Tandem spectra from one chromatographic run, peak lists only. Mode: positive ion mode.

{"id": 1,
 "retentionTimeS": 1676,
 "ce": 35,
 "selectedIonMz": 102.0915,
 "mzs": [60.1936,74.2506,81.6278,84.2521,85.1963,90.4399,99.1354],
 "intensities": [46,12,100,3,4,33,1]}

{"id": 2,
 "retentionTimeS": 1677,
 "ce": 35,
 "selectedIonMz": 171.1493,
 "mzs": [101.0546,112.0980,127.0724,130.0561,135.1678,143.1490,147.8296,150.1189,153.1610,154.0869,156.1772],
 "intensities": [6,2,6,68,16,14,2,2,100,9,8]}

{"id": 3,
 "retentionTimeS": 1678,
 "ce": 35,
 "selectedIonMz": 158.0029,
 "mzs": [107.0232,114.1002,117.0926],
 "intensities": [26,2,100]}

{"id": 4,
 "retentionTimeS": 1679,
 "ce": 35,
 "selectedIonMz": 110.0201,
 "mzs": [87.6982,89.7585,98.3931],
 "intensities": [1,100,21]}

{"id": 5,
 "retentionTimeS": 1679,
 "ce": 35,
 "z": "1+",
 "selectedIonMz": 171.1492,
 "mzs": [71.0844,101.1219,111.1277,112.1355,113.0563,130.1386,138.9248,143.0486,148.1204,150.1284,153.1455,154.0418,154.8215,162.8283],
 "intensities": [2,6,16,1,14,85,5,31,4,12,100,5,1,1]}

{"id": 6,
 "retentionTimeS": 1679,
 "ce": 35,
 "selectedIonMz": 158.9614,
 "mzs": [97.0821,101.1067,107.1269,113.1554,114.9828,116.9757,118.0610,128.9630,137.9932],
 "intensities": [100,3,3,1,19,8,9,8,2]}

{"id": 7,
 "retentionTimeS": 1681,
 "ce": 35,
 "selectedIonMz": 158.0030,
 "mzs": [107.0194,114.0879,117.0243],
 "intensities": [30,1,100]}

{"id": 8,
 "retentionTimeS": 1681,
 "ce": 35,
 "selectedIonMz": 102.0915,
 "mzs": [60.1777,61.2519,74.2349,81.6908,84.2013,85.0889,90.4305],
 "intensities": [54,1,14,100,1,7,38]}

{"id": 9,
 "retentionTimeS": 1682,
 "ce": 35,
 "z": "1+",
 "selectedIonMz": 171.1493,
 "mzs": [70.9954,86.9544,89.9471,107.1250,111.1184,126.1404,127.1556,130.1236,141.1691,144.9320,146.1060,150.1546,151.0859,152.0778,153.0983,154.1475,156.1913,163.0779],
 "intensities": [8,3,5,5,17,5,4,69,2,3,2,4,2,1,100,2,11,2]}

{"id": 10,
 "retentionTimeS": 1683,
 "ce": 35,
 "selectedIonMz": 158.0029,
 "mzs": [107.0305,114.1328,117.0148],
 "intensities": [27,1,100]}

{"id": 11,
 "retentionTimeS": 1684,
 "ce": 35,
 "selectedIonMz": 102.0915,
 "mzs": [57.9174,68.9594,98.9266],
 "intensities": [100,29,48]}

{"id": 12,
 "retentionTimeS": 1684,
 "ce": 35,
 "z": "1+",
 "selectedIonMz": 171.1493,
 "mzs": [81.0701,125.1295,126.0818,127.1331,128.9449,130.1453,139.0784,141.1675,143.1759,150.1830,153.1864,154.1775,163.1076],
 "intensities": [2,11,1,9,24,89,1,3,21,18,100,3,9]}

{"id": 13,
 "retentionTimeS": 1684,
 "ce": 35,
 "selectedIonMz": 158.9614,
 "mzs": [97.0364,101.0693,106.9883,113.0132,115.0153,117.0904,118.0862,129.0376,138.0956],
 "intensities": [100,3,3,1,21,8,10,7,2]}

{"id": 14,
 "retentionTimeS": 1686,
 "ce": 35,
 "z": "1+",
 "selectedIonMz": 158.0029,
 "mzs": [107.0590,117.0514],
 "intensities": [26,100]}

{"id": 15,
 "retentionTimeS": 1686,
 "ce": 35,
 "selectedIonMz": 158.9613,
 "mzs": [97.0608,101.0243,107.0513,113.0161,114.9690,117.1095,118.0211,128.9599,131.1545,137.9908],
 "intensities": [100,3,2,1,17,7,9,9,1,2]}

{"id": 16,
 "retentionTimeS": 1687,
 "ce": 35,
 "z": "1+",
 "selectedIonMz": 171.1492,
 "mzs": [80.9825,96.9517,111.0874,113.1179,114.1242,125.0863,125.9356,130.1427,135.0629,141.0490,143.1221,144.1719,144.9727,149.9104,150.9327,153.1771,154.1235,159.0466,161.9906,166.0878],
 "intensities": [2,8,14,6,3,7,6,54,14,1,16,3,2,6,1,100,3,2,20,10]}

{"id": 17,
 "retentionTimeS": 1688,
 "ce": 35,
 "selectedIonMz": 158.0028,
 "mzs": [107.1146,114.1363,117.0462],
 "intensities": [26,1,100]}

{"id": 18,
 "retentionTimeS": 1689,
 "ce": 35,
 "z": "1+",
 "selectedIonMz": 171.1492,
 "mzs": [57.0431,87.0375,93.0565,97.0545,112.9769,115.0840,126.1658,128.0264,130.1284,131.9820,139.0789,141.1129,146.9167,150.1866,153.1788,156.1408,158.1808,158.8565],
 "intensities": [10,3,9,13,5,10,3,4,77,4,3,3,2,8,100,11,2,3]}

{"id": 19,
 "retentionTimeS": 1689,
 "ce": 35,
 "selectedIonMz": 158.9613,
 "mzs": [97.0430,101.1389,107.0861,113.0304,114.9479,117.0761,118.1012,129.0688,138.0050],
 "intensities": [100,3,2,1,20,8,9,8,1]}

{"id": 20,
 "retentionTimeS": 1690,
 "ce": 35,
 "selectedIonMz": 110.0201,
 "mzs": [75.9022,91.8624,99.9724,101.1082,104.9906],
 "intensities": [14,100,38,27,96]}

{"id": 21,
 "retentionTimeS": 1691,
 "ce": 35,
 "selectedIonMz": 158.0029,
 "mzs": [107.1155,114.1160,117.0459],
 "intensities": [26,1,100]}

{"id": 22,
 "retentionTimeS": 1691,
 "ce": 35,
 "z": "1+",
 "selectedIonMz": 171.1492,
 "mzs": [89.9349,99.0482,106.8701,109.1248,112.9480,130.0636,139.0712,141.0279,143.1407,150.1910,150.8550,155.0473,156.0061],
 "intensities": [3,4,9,17,7,100,15,12,14,12,2,2,26]}

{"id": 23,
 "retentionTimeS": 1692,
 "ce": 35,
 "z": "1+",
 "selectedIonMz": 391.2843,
 "mzs": [149.0357,167.0559,278.9236,341.3466,342.2124,355.3594,372.7630],
 "intensities": [100,17,28,3,3,1,2]}

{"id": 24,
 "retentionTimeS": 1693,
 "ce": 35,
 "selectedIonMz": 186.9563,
 "mzs": [88.0824,97.0468,115.0335,116.0191,124.9986,126.0939,128.9916,136.0381,143.0106,144.0468,145.9698,146.9934,159.0497,163.8873,165.1224,168.1996,169.1298],
 "intensities": [2,17,27,2,22,2,9,2,19,1,100,4,1,9,1,2,3]}

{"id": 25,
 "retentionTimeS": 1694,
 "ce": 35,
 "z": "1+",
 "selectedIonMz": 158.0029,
 "mzs": [107.0504,114.0418,117.0268],
 "intensities": [26,1,100]}

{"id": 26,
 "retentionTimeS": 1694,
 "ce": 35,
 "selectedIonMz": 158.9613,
 "mzs": [97.0077,101.0660,106.9878,113.0387,117.0028,118.0507,129.0779,138.0944,141.0280],
 "intensities": [100,3,2,2,8,11,8,2,1]}

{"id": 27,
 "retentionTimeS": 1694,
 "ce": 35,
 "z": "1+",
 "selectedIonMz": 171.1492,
 "mzs": [106.9152,109.0353,113.1132,115.0250,124.0073,125.0780,129.9754,139.0336,140.8333,143.1829,148.1318,154.1106,158.1280,162.1775],
 "intensities": [2,4,7,5,2,2,100,2,14,9,6,4,3,18]}

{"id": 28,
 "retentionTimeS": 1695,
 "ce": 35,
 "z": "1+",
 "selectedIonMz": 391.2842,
 "mzs": [149.0420,167.1384,278.9476,326.9932,341.3636,342.2407,356.1251,363.2069,373.1520],
 "intensities": [100,22,33,1,2,1,1,1,2]}

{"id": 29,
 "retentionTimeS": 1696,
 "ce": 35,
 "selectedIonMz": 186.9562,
 "mzs": [88.0967,97.0111,98.1300,114.9955,116.0656,125.0686,126.0903,129.0867,136.1163,138.1079,142.0818,143.0366,144.0428,146.0019,147.0240,163.9899,168.1103,169.1336],
 "intensities": [2,16,1,28,1,23,1,9,1,1,4,22,2,100,4,8,2,3]}

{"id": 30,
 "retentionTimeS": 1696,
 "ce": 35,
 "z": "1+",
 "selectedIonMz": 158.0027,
 "mzs": [107.0603,117.0329],
 "intensities": [27,100]}

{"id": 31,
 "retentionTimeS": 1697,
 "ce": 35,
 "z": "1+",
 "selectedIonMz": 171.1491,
 "mzs": [89.9430,97.9189,102.0724,111.0869,113.1081,125.0399,129.0721,136.0635,140.9779,143.0722,144.9562,148.0128,151.1613,153.1523,155.1665,159.1007,162.1584],
 "intensities": [2,3,4,8,13,14,14,2,2,11,2,3,6,100,2,11,10]}

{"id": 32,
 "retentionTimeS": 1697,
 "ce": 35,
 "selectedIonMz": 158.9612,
 "mzs": [97.0610,101.0066,107.0325,115.1065,117.0140,118.0720,128.9816,138.0850],
 "intensities": [100,3,3,19,12,10,9,2]}

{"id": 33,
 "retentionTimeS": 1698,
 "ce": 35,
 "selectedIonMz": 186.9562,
 "mzs": [97.0381,115.0276,116.0867,124.9998,126.0931,129.0424,136.0369,138.1127,142.0205,143.0137,144.0217,145.9901,147.1042,156.1764,163.9734,165.1827,168.1485,169.2118],
 "intensities": [17,28,1,23,2,8,1,2,3,20,2,100,5,1,7,1,2,4]}

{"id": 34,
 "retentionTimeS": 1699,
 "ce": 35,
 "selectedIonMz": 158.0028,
 "mzs": [106.9993,114.1013,117.0418,130.1196],
 "intensities": [27,1,100,1]}

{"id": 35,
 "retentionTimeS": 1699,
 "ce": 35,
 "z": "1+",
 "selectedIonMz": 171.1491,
 "mzs": [77.0899,81.0964,87.0705,97.9115,111.1400,113.0502,126.1403,127.0242,130.1641,135.1335,148.0556,149.8928,150.9311,156.1088,161.9415],
 "intensities": [4,4,3,1,23,14,9,6,100,15,8,12,5,13,5]}

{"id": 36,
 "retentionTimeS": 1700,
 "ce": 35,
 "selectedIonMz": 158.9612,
 "mzs": [97.0291,101.0590,107.1459,113.0689,115.0165,117.0305,118.0796,128.9925,138.0122],
 "intensities": [100,3,2,1,18,9,9,9,1]}

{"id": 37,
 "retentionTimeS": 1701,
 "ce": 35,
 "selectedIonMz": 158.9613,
 "mzs": [97.0564,101.0627,107.0355,114.9513,117.0722,118.0318,129.0125,138.1737],
 "intensities": [100,2,3,18,11,8,8,2]}

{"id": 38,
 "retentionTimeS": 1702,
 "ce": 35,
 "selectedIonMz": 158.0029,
 "mzs": [107.0746,114.0541,117.0206],
 "intensities": [28,2,100]}

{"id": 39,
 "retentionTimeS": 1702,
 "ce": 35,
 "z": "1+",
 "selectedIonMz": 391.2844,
 "mzs": [149.0567,167.1163,258.8696,260.1147,260.8445,278.2502,278.9207,333.1156,341.0803,345.2003,359.3063,373.0552],
 "intensities": [100,24,3,9,4,6,23,2,2,1,1,3]}

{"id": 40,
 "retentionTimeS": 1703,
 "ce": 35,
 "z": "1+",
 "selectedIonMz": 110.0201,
 "mzs": [87.7249,89.5838,98.4335],
 "intensities": [2,100,30]}

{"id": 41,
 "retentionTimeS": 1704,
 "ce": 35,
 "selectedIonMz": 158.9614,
 "mzs": [97.0238,101.0695,107.1428,115.0102,117.0292,118.0809,128.9745],
 "intensities": [100,4,3,17,13,8,8]}

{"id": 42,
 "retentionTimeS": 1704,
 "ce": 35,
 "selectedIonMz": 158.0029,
 "mzs": [107.0390,114.0361,117.0457],
 "intensities": [26,2,100]}

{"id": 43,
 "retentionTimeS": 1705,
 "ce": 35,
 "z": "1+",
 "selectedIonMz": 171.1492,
 "mzs": [76.8857,83.0681,86.0828,89.9393,93.0752,109.0831,109.9338,111.0448,113.1445,114.1272,122.1065,126.0568,127.0629,129.9212,130.8636,141.1620,150.0854,151.0576,153.0498,154.0349,160.0849,162.0585],
 "intensities": [2,11,2,3,6,11,3,19,2,3,4,7,9,100,2,5,66,3,91,4,4,9]}

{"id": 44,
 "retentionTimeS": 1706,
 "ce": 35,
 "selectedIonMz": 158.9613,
 "mzs": [97.0467,100.9822,107.0689,113.0167,114.9808,117.0411,118.0347,128.9807,138.0655],
 "intensities": [100,3,3,1,18,11,8,8,1]}

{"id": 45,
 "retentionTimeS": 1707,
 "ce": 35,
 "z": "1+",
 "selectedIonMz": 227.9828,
 "mzs": [187.0206,209.1493,210.2161],
 "intensities": [100,3,2]}

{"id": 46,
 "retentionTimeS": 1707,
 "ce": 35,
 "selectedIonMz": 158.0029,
 "mzs": [107.0445,114.1113,117.0345],
 "intensities": [26,1,100]}

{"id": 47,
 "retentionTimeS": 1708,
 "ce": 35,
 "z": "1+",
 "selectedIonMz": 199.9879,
 "mzs": [100.1324,159.0466,177.0810,181.1671,182.1361,190.2099,191.1228],
 "intensities": [4,100,2,2,1,1,1]}

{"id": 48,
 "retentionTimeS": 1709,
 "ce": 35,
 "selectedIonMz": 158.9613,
 "mzs": [97.0013,101.0885,107.1298,113.1333,117.0200,118.1521,128.9777,138.1523],
 "intensities": [100,3,3,1,11,7,6,2]}

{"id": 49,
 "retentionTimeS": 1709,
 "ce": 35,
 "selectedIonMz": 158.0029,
 "mzs": [107.0823,114.1521,117.0410],
 "intensities": [25,2,100]}

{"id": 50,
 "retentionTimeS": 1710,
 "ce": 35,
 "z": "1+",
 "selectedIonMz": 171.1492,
 "mzs": [69.0156,76.9030,82.9909,85.1133,89.9323,99.1386,101.0674,107.0068,109.0847,111.1337,113.0862,122.0297,127.1127,129.1190,130.1284,139.1209,150.0764,153.1922,154.1959,158.9211,161.9130],
 "intensities": [3,2,6,3,2,2,14,6,5,13,5,3,7,40,97,4,10,100,4,3,11]}

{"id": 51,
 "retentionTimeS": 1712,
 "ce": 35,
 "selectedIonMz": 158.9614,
 "mzs": [97.0407,101.1286,107.1308,115.0171,117.0085,117.9954,129.0783,138.1387],
 "intensities": [100,3,2,19,7,9,9,2]}

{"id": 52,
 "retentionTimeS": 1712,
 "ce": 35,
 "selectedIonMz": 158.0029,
 "mzs": [107.1164,114.0243,117.0095],
 "intensities": [25,1,100]}

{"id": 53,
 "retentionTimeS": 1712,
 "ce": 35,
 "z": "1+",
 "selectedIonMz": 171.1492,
 "mzs": [83.1090,107.1409,111.0826,113.1487,125.1406,126.1311,127.1177,129.0905,130.1127,139.0685,140.0564,143.1816,148.0407,150.1770,153.1906,154.1826,162.0639],
 "intensities": [7,7,11,10,14,5,2,11,86,12,1,15,4,7,100,7,14]}

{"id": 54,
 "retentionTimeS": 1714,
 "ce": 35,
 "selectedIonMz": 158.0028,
 "mzs": [107.0670,114.1128,117.0429],
 "intensities": [25,1,100]}

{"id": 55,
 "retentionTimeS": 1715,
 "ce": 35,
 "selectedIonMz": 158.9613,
 "mzs": [97.0457,101.0564,107.0814,113.1107,114.9835,117.1016,118.0247,125.0393,129.0365,138.0988],
 "intensities": [100,3,2,1,20,11,10,1,8,3]}

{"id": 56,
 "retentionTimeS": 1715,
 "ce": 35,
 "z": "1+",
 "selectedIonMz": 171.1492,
 "mzs": [73.1055,89.1157,130.1455,135.1344,143.0463,153.0868],
 "intensities": [1,100,5,1,1,6]}

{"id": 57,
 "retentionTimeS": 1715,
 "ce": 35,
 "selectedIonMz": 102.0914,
 "mzs": [60.1851,74.1433,81.6016,84.0379,85.2253,89.9025,90.5597],
 "intensities": [43,8,100,1,3,8,26]}

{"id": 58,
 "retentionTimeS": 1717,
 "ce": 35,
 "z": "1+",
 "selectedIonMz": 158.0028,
 "mzs": [107.0922,117.0426],
 "intensities": [26,100]}

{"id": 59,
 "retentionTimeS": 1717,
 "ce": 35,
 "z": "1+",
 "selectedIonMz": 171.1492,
 "mzs": [99.0329,113.1463,115.1160,125.1528,129.1079,130.0102,131.0382,135.1341,137.1684,143.1239,148.1667,150.1924,153.1469,159.1932,159.9425],
 "intensities": [4,9,10,25,21,100,3,13,3,17,4,14,87,15,4]}

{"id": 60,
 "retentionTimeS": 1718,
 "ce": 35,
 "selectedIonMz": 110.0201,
 "mzs": [87.7040,89.7245,98.4585],
 "intensities": [1,100,19]}

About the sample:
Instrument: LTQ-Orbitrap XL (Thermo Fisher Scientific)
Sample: blank or medium control
Study: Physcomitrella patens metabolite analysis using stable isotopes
